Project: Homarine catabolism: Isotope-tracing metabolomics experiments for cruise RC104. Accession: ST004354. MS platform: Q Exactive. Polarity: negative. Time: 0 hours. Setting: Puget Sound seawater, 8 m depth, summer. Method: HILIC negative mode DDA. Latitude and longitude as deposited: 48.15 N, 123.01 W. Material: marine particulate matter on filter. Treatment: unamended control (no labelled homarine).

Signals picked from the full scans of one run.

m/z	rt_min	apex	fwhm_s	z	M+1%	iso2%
94.0115	23.93	2.7e4	44	-	-	-
73.0394	23.93	2.1e4	12	-	-	-
117.0286	23.95	3.9e4	13	-	-	-
135.9816	23.95	3.0e4	6	-	-	-
204.0771	23.97	3.3e4	25	-	-	-
136.9981	23.97	2.8e4	9	-	-	-
116.0190	23.97	2.5e4	10	-	-	-
190.9179	23.97	2.3e4	5	-	-	-
99.9877	23.99	6.3e4	20	-	-	-
185.0559	23.99	2.4e4	8	-	-	-
136.0223	23.99	2.2e4	7	-	-	-
111.9878	24.01	5.5e4	27	-	-	-
231.0883	24.01	4.1e4	21	-	-	-
137.0709	24.01	3.7e4	64	-	-	-
152.0342	24.01	3.6e4	32	-	-	-
162.0412	24.01	2.6e4	49	-	-	-
151.0332	24.01	2.4e4	13	-	-	-
137.0473	24.01	2.2e4	10	-	-	-
169.0245	24.03	6.0e4	40	-	-	-
188.0457	24.03	5.7e4	62	-	-	-
145.0396	24.03	3.9e4	24	-	-	-
149.0822	24.03	3.8e4	37	-	-	-
119.0431	24.03	3.6e4	51	-	-	-
95.0319	24.03	2.6e4	14	-	-	-
164.0819	24.05	6.4e4	27	-	-	-
233.0675	24.05	5.1e4	53	-	-	-
156.0557	24.05	5.1e4	35	-	-	-
152.0819	24.05	3.7e4	65	-	-	-
225.0624	24.05	3.7e4	18	-	-	-
148.0618	24.05	3.7e4	29	-	-	-
141.0488	24.05	3.6e4	25	-	-	-
144.0409	24.05	3.6e4	12	-	-	-
120.0316	24.05	3.6e4	6	-	-	-
202.0616	24.05	2.9e4	9	-	-	-
61.0255	24.05	2.5e4	10	-	-	-
118.0133	24.07	4.6e4	17	-	-	-
175.0253	24.07	3.3e4	36	-	-	-
203.0931	24.09	5.6e4	31	-	-	-
75.0187	24.09	4.9e4	44	-	-	-
204.0520	24.09	4.9e4	22	-	-	-
